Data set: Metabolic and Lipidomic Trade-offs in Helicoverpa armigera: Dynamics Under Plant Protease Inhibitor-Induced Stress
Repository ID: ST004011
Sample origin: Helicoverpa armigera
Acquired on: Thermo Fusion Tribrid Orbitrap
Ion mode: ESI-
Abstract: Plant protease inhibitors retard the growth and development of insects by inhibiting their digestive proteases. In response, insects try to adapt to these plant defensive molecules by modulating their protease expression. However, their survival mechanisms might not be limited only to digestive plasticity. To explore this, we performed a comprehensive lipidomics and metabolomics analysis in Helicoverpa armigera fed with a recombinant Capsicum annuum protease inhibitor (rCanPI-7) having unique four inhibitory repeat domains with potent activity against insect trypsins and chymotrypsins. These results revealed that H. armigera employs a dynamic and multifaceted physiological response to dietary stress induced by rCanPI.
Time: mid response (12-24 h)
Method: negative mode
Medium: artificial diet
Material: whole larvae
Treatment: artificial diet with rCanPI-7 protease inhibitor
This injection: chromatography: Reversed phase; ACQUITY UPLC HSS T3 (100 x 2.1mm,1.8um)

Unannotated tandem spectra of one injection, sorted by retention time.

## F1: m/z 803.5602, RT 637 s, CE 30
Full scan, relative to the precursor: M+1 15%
75.9745 | 0.125
107.0856 | 0.121
217.8928 | 0.163
253.2178 | 0.217
255.2330 | 0.420
256.2366 | 0.612
257.2386 | 0.307
277.2168 | 0.839
278.2206 | 1.000
279.2230 | 0.823
283.2256 | 0.155
553.6996 | 0.166
625.9379 | 0.141
743.5347 | 0.257

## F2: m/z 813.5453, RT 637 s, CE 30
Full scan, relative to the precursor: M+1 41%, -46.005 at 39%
112.9855 | 1.000
129.9460 | 0.083
134.9304 | 0.084
233.9251 | 0.082
279.2323 | 0.129
288.8971 | 0.075
337.6683 | 0.097
398.3548 | 0.082
406.8210 | 0.100
426.4927 | 0.093
544.0420 | 0.094
685.5302 | 0.310
753.5657 | 0.101

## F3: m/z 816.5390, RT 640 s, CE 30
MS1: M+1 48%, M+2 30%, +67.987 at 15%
168.0431 | 0.020
224.0696 | 0.011
277.2176 | 0.046
279.2332 | 1.000
281.2493 | 0.033
504.3096 | 0.027
766.5410 | 0.069

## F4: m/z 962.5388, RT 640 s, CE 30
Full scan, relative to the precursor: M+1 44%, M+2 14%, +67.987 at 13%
112.9855 | 1.000
124.8930 | 0.023
180.9721 | 0.031
241.8935 | 0.023
279.2327 | 0.060
383.1204 | 0.028
406.8967 | 0.026
658.4732 | 0.027
663.2192 | 0.030
904.6021 | 0.028

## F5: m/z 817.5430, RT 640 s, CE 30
90.9058 | 0.020
224.0697 | 0.022
230.7907 | 0.021
275.0163 | 0.019
277.2177 | 0.057
278.2209 | 0.028
279.2332 | 1.000
280.2365 | 0.756
281.2487 | 0.040
282.2519 | 0.025
358.4153 | 0.026
691.3362 | 0.027
767.5446 | 0.096

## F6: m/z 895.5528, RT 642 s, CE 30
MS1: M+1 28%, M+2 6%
112.9855 | 1.000
113.9888 | 0.039
279.2330 | 0.038
280.2363 | 0.021
767.5363 | 0.010

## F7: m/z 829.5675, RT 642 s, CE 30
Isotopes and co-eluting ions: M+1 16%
168.0435 | 0.026
224.0697 | 0.019
225.0726 | 0.011
277.2176 | 0.042
278.2213 | 0.048
279.2334 | 0.758
280.2366 | 1.000
281.2392 | 0.526
282.2409 | 0.116
283.2550 | 0.019
505.3138 | 0.033
506.3164 | 0.035
507.3215 | 0.019
769.5493 | 0.096

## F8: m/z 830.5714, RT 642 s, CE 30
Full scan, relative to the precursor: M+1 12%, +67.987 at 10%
129.9927 | 0.036
221.9668 | 0.040
278.2215 | 0.067
279.2334 | 0.716
280.2367 | 1.000
281.2392 | 0.800
282.2417 | 0.327
283.2441 | 0.046
325.9691 | 0.042
406.3882 | 0.039
454.1283 | 0.040
572.1647 | 0.047
664.1187 | 0.037
736.6464 | 0.043
770.5533 | 0.109

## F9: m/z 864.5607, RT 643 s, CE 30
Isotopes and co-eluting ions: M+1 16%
96.1257 | 0.096
99.1204 | 0.104
113.8636 | 0.099
241.0118 | 0.216
243.0159 | 0.233
279.2333 | 0.284
280.2365 | 0.154
281.2395 | 0.139
283.2649 | 0.272
284.2681 | 0.224
285.2714 | 0.126
378.9098 | 0.110
406.9362 | 0.112
407.0175 | 0.129
407.0515 | 0.103
597.0547 | 0.110
723.6661 | 0.111
864.5615 | 1.000

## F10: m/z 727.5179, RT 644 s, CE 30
78.9587 | 0.036
140.0119 | 0.200
148.8188 | 0.018
148.8270 | 0.033
148.8371 | 0.037
148.8460 | 0.020
196.0378 | 0.016
265.2178 | 0.025
267.2339 | 0.059
268.2371 | 0.042
269.2486 | 0.104
270.2523 | 0.098
277.2175 | 0.288
278.2209 | 0.239
279.2334 | 0.151
280.2362 | 0.093
659.5142 | 1.000
727.5106 | 0.017

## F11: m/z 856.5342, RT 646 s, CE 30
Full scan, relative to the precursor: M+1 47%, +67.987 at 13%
86.0168 | 0.105
110.0819 | 0.093
112.9855 | 1.000
210.2566 | 0.089
279.2327 | 0.217
379.8526 | 0.109
517.9075 | 0.091
811.6636 | 0.113

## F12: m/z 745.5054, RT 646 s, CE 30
78.9589 | 0.048
168.0431 | 0.221
255.2332 | 0.032
279.2331 | 0.081
281.2491 | 0.014
282.2524 | 0.012
537.5102 | 0.020
685.5297 | 1.000

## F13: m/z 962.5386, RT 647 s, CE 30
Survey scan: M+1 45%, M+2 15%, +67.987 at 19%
112.9855 | 1.000
121.9412 | 0.017
153.1277 | 0.020
180.9729 | 0.022
183.1968 | 0.018
279.2334 | 0.067
281.7680 | 0.016
286.8524 | 0.016
354.1081 | 0.019
406.7277 | 0.022
406.7629 | 0.026
406.7961 | 0.019
459.6866 | 0.017
602.5263 | 0.018
775.9136 | 0.022
864.1344 | 0.020

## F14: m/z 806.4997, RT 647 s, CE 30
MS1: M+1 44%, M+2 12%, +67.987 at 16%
140.0114 | 0.015
196.0382 | 0.019
277.2175 | 0.151
279.2331 | 1.000
281.2487 | 0.069
458.2672 | 0.011
476.2772 | 0.042
738.5089 | 0.057

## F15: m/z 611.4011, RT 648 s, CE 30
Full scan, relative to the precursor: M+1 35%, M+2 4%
79.9570 | 0.013
80.9648 | 0.013
100.8616 | 0.013
169.0905 | 0.013
195.1055 | 0.014
239.0995 | 0.014
243.8276 | 0.014
269.2493 | 0.018
371.7562 | 0.014
395.3900 | 0.277
453.3210 | 0.017
496.1017 | 0.016
597.4760 | 0.016
611.3992 | 1.000

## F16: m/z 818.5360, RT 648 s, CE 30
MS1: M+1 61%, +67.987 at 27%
95.0019 | 0.021
132.1040 | 0.022
142.0789 | 0.018
154.8018 | 0.019
168.0425 | 0.022
224.0692 | 0.026
277.2176 | 0.057
279.2332 | 1.000
280.2367 | 0.156
281.2384 | 0.040
356.0031 | 0.018
375.0243 | 0.027
504.3135 | 0.026
555.7344 | 0.020
571.6995 | 0.021
763.3315 | 0.022
766.5402 | 0.052

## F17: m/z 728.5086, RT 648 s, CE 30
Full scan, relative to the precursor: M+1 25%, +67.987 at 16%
78.9588 | 0.030
140.0116 | 0.196
148.8092 | 0.032
148.8170 | 0.047
148.8245 | 0.059
148.8327 | 0.104
148.8410 | 0.048
148.8485 | 0.030
148.8564 | 0.028
269.2492 | 0.061
270.2523 | 0.049
271.2564 | 0.030
277.2171 | 0.127
278.2206 | 0.138
279.2229 | 0.058
280.2362 | 0.085
660.5174 | 1.000
660.5818 | 0.033

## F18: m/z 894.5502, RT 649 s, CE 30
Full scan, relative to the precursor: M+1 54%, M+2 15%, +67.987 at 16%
112.9855 | 1.000
173.4874 | 0.044
279.2330 | 0.065

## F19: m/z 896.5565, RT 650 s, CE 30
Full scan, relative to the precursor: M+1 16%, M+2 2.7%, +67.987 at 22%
112.9856 | 1.000
113.9887 | 0.064
114.9896 | 0.045
160.8138 | 0.034
279.2338 | 0.076
280.2372 | 0.057
292.3206 | 0.036
335.1310 | 0.036
408.2701 | 0.039
408.3004 | 0.051
473.2870 | 0.036
480.8759 | 0.035
506.3046 | 0.041
590.8054 | 0.035
647.8240 | 0.036
688.3617 | 0.038
864.8168 | 0.039

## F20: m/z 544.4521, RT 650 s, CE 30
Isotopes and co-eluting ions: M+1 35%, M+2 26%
137.1654 | 0.971
142.0934 | 0.827
196.9882 | 1.000
243.7219 | 0.856

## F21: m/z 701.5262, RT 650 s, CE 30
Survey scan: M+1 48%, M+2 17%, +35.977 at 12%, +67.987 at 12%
77.9466 | 0.032
78.9590 | 0.211
86.0343 | 0.027
140.0118 | 1.000
148.8123 | 0.045
148.8214 | 0.054
148.8315 | 0.110
148.8418 | 0.082
148.8508 | 0.066
148.8604 | 0.030
241.2168 | 0.049
242.2205 | 0.042
274.7224 | 0.026
279.2332 | 0.136
280.2368 | 0.106
281.2496 | 0.048
570.0536 | 0.026
701.5247 | 0.930

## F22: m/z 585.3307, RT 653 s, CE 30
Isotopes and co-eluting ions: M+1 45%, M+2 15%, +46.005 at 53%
159.0847 | 1.000
161.0638 | 0.020
569.3004 | 0.010

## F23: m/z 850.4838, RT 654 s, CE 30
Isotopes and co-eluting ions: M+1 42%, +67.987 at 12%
80.9419 | 0.012
112.9855 | 0.026
139.8787 | 0.014
140.0114 | 0.018
237.8362 | 0.011
247.9356 | 0.012
255.2333 | 0.343
279.2332 | 1.000
281.2490 | 0.029
292.0945 | 0.012
301.2169 | 0.019
311.6723 | 0.011
434.2678 | 0.014
452.2785 | 0.058
495.5005 | 0.012
714.5093 | 0.251

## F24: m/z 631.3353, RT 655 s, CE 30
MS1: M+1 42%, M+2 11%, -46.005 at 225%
159.0847 | 1.000
161.0640 | 0.014
501.2371 | 0.011
569.2995 | 0.013

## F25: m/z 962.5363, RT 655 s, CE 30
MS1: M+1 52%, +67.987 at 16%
78.9719 | 0.080
110.0094 | 0.070
112.9855 | 1.000
123.9820 | 0.071
138.9146 | 0.075
185.0901 | 0.096
200.2253 | 0.081
407.3463 | 0.075
497.9175 | 0.095
670.4641 | 0.077
724.4236 | 0.096
892.3209 | 0.089
901.4769 | 0.080

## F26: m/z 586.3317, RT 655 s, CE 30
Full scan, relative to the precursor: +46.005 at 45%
159.0847 | 1.000
160.0881 | 0.145
161.0639 | 0.016
570.2993 | 0.013

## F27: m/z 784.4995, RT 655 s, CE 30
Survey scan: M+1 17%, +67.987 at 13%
78.9588 | 0.028
140.0119 | 0.020
152.9956 | 0.075
255.2333 | 0.217
256.2365 | 0.209
257.2394 | 0.078
277.2177 | 0.024
279.2331 | 1.000
280.2366 | 0.684
281.2392 | 0.200
281.2501 | 0.089
283.2647 | 0.141
407.8658 | 0.017
417.2416 | 0.043
419.2566 | 0.018
453.2823 | 0.035
454.2842 | 0.028
716.5152 | 0.125

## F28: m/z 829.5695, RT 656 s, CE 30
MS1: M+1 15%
88.9513 | 0.026
92.0883 | 0.024
98.0485 | 0.027
168.0430 | 0.029
275.2880 | 0.024
277.2176 | 0.048
278.2210 | 0.053
279.2332 | 0.806
280.2366 | 1.000
281.2392 | 0.540
282.2411 | 0.134
407.1633 | 0.032
407.1962 | 0.027
416.2688 | 0.025
469.2350 | 0.027
506.3168 | 0.028
690.3088 | 0.029
769.5517 | 0.099

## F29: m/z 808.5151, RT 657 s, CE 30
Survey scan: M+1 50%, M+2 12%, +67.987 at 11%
140.0118 | 0.020
196.0379 | 0.019
279.2332 | 1.000
281.2488 | 0.579
476.2788 | 0.019
478.2944 | 0.042
740.5248 | 0.087

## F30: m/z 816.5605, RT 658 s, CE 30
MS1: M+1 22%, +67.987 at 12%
112.9856 | 0.698
168.0428 | 0.029
267.2333 | 0.088
268.2373 | 0.059
270.2534 | 0.045
277.2180 | 0.092
278.2198 | 0.042
279.2332 | 1.000
280.2362 | 0.106
281.2388 | 0.038
290.1813 | 0.035
326.7796 | 0.040
403.2947 | 0.035
601.1453 | 0.032
688.5465 | 0.167
696.3702 | 0.034
710.8647 | 0.036

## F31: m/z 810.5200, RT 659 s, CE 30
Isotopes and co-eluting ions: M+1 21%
140.0116 | 0.047
196.0378 | 0.029
239.0964 | 0.024
279.2331 | 0.948
280.2366 | 1.000
281.2381 | 0.149
281.2486 | 0.368
282.2521 | 0.607
283.2555 | 0.167
303.7434 | 0.024
478.2903 | 0.036
479.2987 | 0.045
480.3008 | 0.047
631.2005 | 0.023
649.4307 | 0.026
663.0458 | 0.030
718.6328 | 0.026
742.5303 | 0.183

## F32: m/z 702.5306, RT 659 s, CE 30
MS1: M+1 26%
78.9589 | 0.292
95.8848 | 0.057
140.0117 | 1.000
141.0155 | 0.070
148.8086 | 0.081
148.8184 | 0.133
148.8276 | 0.258
148.8383 | 0.190
148.8483 | 0.174
148.8680 | 0.056
151.1910 | 0.060
241.2172 | 0.349
250.9257 | 0.066
281.2494 | 0.505
421.2873 | 0.064
422.9861 | 0.078
558.3717 | 0.075
702.5265 | 0.897

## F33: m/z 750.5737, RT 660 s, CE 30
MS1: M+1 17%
78.9588 | 0.040
121.9079 | 0.019
149.9707 | 0.018
164.8432 | 0.018
168.0432 | 0.134
169.0464 | 0.054
170.0469 | 0.025
180.9047 | 0.022
227.2019 | 0.262
255.2335 | 0.180
277.2177 | 0.088
278.2217 | 0.024
279.2337 | 0.132
402.2144 | 0.019
682.6658 | 0.022
688.5500 | 0.085
689.5515 | 0.130
690.5554 | 1.000

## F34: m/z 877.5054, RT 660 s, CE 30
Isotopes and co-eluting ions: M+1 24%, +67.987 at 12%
79.9607 | 0.058
84.8668 | 0.058
93.8562 | 0.052
98.9612 | 0.053
174.9560 | 0.094
279.2336 | 1.000
280.2366 | 0.696
281.2489 | 0.607
282.2521 | 0.284
383.6693 | 0.064
453.2737 | 0.070
663.1189 | 0.066
741.5266 | 0.412
816.5942 | 0.059
820.2109 | 0.075
850.8975 | 0.068
875.2282 | 0.060

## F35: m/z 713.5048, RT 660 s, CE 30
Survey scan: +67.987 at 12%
140.0118 | 0.039
182.8445 | 0.037
214.9243 | 0.036
255.2333 | 0.414
256.2369 | 0.280
277.2176 | 1.000
278.2209 | 0.808
279.2338 | 0.065
297.8951 | 0.035
395.1263 | 0.034
418.8338 | 0.033
452.2796 | 0.066
470.8511 | 0.036
472.5137 | 0.037
574.1367 | 0.038

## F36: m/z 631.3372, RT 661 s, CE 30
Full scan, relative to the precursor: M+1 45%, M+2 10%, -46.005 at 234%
159.0847 | 1.000
161.0640 | 0.012
569.3020 | 0.012

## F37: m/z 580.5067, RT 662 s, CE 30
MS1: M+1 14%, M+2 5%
171.1026 | 0.178
172.1064 | 0.069
277.2178 | 0.226
278.2217 | 0.140
281.2486 | 0.264
282.2528 | 0.236
282.2810 | 0.104
283.2645 | 1.000
284.2680 | 0.947
295.2280 | 0.843
296.2314 | 0.796
297.2430 | 0.247
298.2476 | 0.260
313.2399 | 0.121
314.2427 | 0.151
504.4768 | 0.179
534.4895 | 0.273
580.5078 | 0.076

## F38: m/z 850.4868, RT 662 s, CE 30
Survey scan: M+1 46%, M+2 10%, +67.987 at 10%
95.0068 | 0.031
125.1182 | 0.037
161.0031 | 0.036
255.2334 | 0.339
279.2331 | 1.000
281.2492 | 0.043
364.3251 | 0.040
382.3900 | 0.032
406.9215 | 0.045
452.2788 | 0.083
714.5064 | 0.237

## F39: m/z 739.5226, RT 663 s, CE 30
81.0193 | 0.011
89.9267 | 0.011
94.1330 | 0.011
113.9838 | 0.012
140.0116 | 0.033
168.0430 | 0.016
196.0382 | 0.036
200.0092 | 0.012
277.2176 | 0.202
278.2209 | 0.124
279.2332 | 1.000
280.2366 | 0.783
281.2485 | 0.078
282.2525 | 0.067
476.2786 | 0.026
687.5430 | 0.070
689.5499 | 0.015
739.5129 | 0.022

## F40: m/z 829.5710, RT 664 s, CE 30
168.0432 | 0.046
224.0694 | 0.032
279.2333 | 0.882
280.2367 | 0.581
281.2490 | 1.000
282.2523 | 0.675
504.3110 | 0.027
505.3134 | 0.038
506.3249 | 0.019
507.3286 | 0.032
769.5590 | 0.163

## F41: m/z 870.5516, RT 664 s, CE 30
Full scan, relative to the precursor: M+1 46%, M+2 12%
112.9855 | 1.000
255.2331 | 0.025
279.2330 | 0.045

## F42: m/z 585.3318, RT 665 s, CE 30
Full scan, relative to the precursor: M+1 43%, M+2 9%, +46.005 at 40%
159.0847 | 1.000
161.0643 | 0.020
569.3001 | 0.011

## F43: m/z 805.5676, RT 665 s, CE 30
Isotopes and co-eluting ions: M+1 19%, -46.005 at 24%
168.0435 | 0.036
224.0695 | 0.033
254.2209 | 0.012
255.2333 | 0.440
256.2366 | 0.531
257.2395 | 0.255
258.2427 | 0.055
279.2332 | 0.729
280.2365 | 1.000
281.2394 | 0.541
282.2411 | 0.123
481.3125 | 0.038
482.3162 | 0.043
483.3184 | 0.030
505.3124 | 0.015
506.3133 | 0.014
744.5474 | 0.020
745.5492 | 0.199

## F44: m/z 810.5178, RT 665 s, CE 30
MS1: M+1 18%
85.8865 | 0.052
140.0119 | 0.077
157.1508 | 0.053
265.3014 | 0.050
277.2176 | 0.103
279.2332 | 1.000
280.2365 | 0.810
281.2404 | 0.153
281.2530 | 0.307
282.2524 | 0.458
283.2569 | 0.149
315.3604 | 0.056
406.6736 | 0.059
413.4565 | 0.050
496.0750 | 0.047
545.5872 | 0.048
631.9675 | 0.054
742.5337 | 0.180

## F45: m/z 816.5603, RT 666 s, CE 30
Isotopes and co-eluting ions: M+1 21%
112.9856 | 0.801
138.1557 | 0.075
267.2336 | 0.095
269.2498 | 0.084
277.2178 | 0.240
278.2215 | 0.150
279.2332 | 1.000
280.2366 | 0.138
294.1190 | 0.093
349.0644 | 0.087
580.9458 | 0.092
688.5483 | 0.207

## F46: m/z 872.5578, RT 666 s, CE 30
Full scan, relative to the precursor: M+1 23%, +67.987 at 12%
89.0242 | 0.054
112.9856 | 1.000
113.9888 | 0.135
114.9894 | 0.065
229.2247 | 0.052
274.8673 | 0.042
279.2336 | 0.141
367.0591 | 0.044
407.0609 | 0.047
449.5050 | 0.039
461.4317 | 0.046

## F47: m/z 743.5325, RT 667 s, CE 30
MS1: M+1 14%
140.0117 | 0.051
196.0386 | 0.032
255.2331 | 0.041
256.2375 | 0.034
258.8762 | 0.014
277.2175 | 0.144
278.2212 | 0.206
279.2341 | 0.688
280.2368 | 1.000
281.2400 | 0.492
282.2542 | 0.418
283.2539 | 0.324
284.2578 | 0.069
284.2711 | 0.024
285.2710 | 0.042
479.2972 | 0.025
480.3015 | 0.029
743.5346 | 0.064

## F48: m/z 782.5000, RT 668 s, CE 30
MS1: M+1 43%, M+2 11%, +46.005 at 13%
119.0458 | 0.011
196.0384 | 0.014
255.2331 | 0.319
279.2331 | 1.000
407.4298 | 0.011
407.4645 | 0.017
452.2791 | 0.060
560.1686 | 0.012
714.5082 | 0.086

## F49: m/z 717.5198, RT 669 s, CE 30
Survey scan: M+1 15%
80.9643 | 0.051
118.9832 | 0.050
140.0117 | 0.046
196.0382 | 0.048
236.1949 | 0.042
255.2331 | 0.230
256.2364 | 0.286
257.2397 | 0.144
265.1241 | 0.053
279.2332 | 0.628
280.2364 | 1.000
281.2395 | 0.667
282.2411 | 0.213
364.3657 | 0.047
407.9111 | 0.055
407.9407 | 0.052
485.0589 | 0.046
709.1505 | 0.046

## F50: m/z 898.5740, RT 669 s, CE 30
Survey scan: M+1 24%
112.9855 | 1.000
113.9888 | 0.067
114.9893 | 0.050
133.1665 | 0.051
190.9657 | 0.036
198.1712 | 0.038
279.2326 | 0.052
280.1900 | 0.041
294.2721 | 0.037
316.7146 | 0.038
365.2550 | 0.040
406.7728 | 0.059
733.2479 | 0.053
881.0712 | 0.045

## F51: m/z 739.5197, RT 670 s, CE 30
140.0120 | 0.028
158.0055 | 0.025
196.0367 | 0.022
277.2176 | 0.158
278.2209 | 0.129
279.2330 | 1.000
280.2365 | 0.767
281.2487 | 0.087
282.2524 | 0.057
318.8994 | 0.024
516.0336 | 0.024
623.7281 | 0.027
687.5458 | 0.035
713.6675 | 0.026

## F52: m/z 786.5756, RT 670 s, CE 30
78.9589 | 0.095
89.0241 | 0.059
101.0240 | 0.040
119.0347 | 0.040
152.9958 | 0.423
250.1811 | 0.021
279.2330 | 0.375
281.2488 | 0.171
283.2644 | 1.000
415.2267 | 0.074
417.2419 | 0.045
419.2569 | 0.354
433.2359 | 0.023
437.2675 | 0.177
560.5066 | 0.061
578.5167 | 0.033
699.4976 | 0.165
740.5699 | 0.039

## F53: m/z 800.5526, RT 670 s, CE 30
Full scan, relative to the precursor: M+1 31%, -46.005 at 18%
105.1147 | 0.031
116.8480 | 0.037
127.0015 | 0.041
168.0430 | 0.073
169.0059 | 0.033
219.8412 | 0.037
241.9629 | 0.036
253.2177 | 0.158
255.2332 | 0.439
277.2176 | 1.000
279.2334 | 0.399
281.2485 | 0.071
441.3698 | 0.034
480.3120 | 0.068
538.7421 | 0.045
740.5233 | 0.116
776.5654 | 0.040

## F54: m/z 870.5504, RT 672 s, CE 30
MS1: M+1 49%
87.0085 | 0.011
112.9855 | 1.000
255.2332 | 0.019
279.2335 | 0.046

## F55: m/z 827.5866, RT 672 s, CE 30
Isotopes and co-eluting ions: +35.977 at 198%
168.0432 | 0.025
224.0692 | 0.017
277.2180 | 0.035
278.2207 | 0.016
279.2331 | 1.000
280.2365 | 0.664
281.2494 | 0.036
282.2513 | 0.019
504.3127 | 0.024
505.3130 | 0.028
767.5424 | 0.065

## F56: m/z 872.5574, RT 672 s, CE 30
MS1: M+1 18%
112.9856 | 1.000
113.9889 | 0.070
114.9897 | 0.075
202.1938 | 0.045
216.9126 | 0.045
279.2328 | 0.116
288.9585 | 0.043
368.1112 | 0.046
399.7883 | 0.049
420.9810 | 0.046
436.4950 | 0.051
616.0018 | 0.054
631.4752 | 0.054

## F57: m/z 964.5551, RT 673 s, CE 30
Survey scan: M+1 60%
75.1041 | 0.043
112.9856 | 1.000
148.8123 | 0.059
148.8229 | 0.092
148.8318 | 0.208
148.8420 | 0.139
148.8516 | 0.111
148.8600 | 0.045
281.2497 | 0.054
416.0728 | 0.054
416.1070 | 0.055
652.4496 | 0.048
837.5706 | 0.050
838.1149 | 0.059

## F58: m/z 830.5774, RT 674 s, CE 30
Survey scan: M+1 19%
168.0431 | 0.057
169.0466 | 0.012
224.0696 | 0.038
225.0735 | 0.014
279.2335 | 1.000
280.2368 | 0.991
281.2483 | 0.876
282.2522 | 0.989
283.2551 | 0.367
487.3033 | 0.010
489.3193 | 0.012
504.3101 | 0.018
505.3134 | 0.037
506.3185 | 0.046
507.3292 | 0.039
508.3318 | 0.032
769.5572 | 0.017
770.5627 | 0.213

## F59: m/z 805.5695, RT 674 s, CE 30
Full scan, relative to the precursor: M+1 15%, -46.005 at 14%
168.0431 | 0.036
224.0697 | 0.015
225.0735 | 0.017
255.2332 | 0.461
256.2366 | 0.534
257.2394 | 0.234
258.2418 | 0.068
279.2332 | 0.821
280.2366 | 1.000
281.2394 | 0.670
281.2657 | 0.016
282.2417 | 0.171
464.3054 | 0.017
481.3138 | 0.025
482.3154 | 0.056
483.3180 | 0.033
744.5486 | 0.016
745.5486 | 0.217

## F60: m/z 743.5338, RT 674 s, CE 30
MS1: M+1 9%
140.0114 | 0.081
255.2330 | 0.068
277.2178 | 0.329
278.2209 | 0.523
279.2350 | 0.714
280.2370 | 1.000
281.2370 | 0.502
282.2541 | 0.392
283.2525 | 0.220
284.2672 | 0.118
285.2711 | 0.102
286.2725 | 0.081
389.9907 | 0.043
407.3279 | 0.039
451.0172 | 0.038
480.3024 | 0.054
555.0129 | 0.044
743.5334 | 0.096
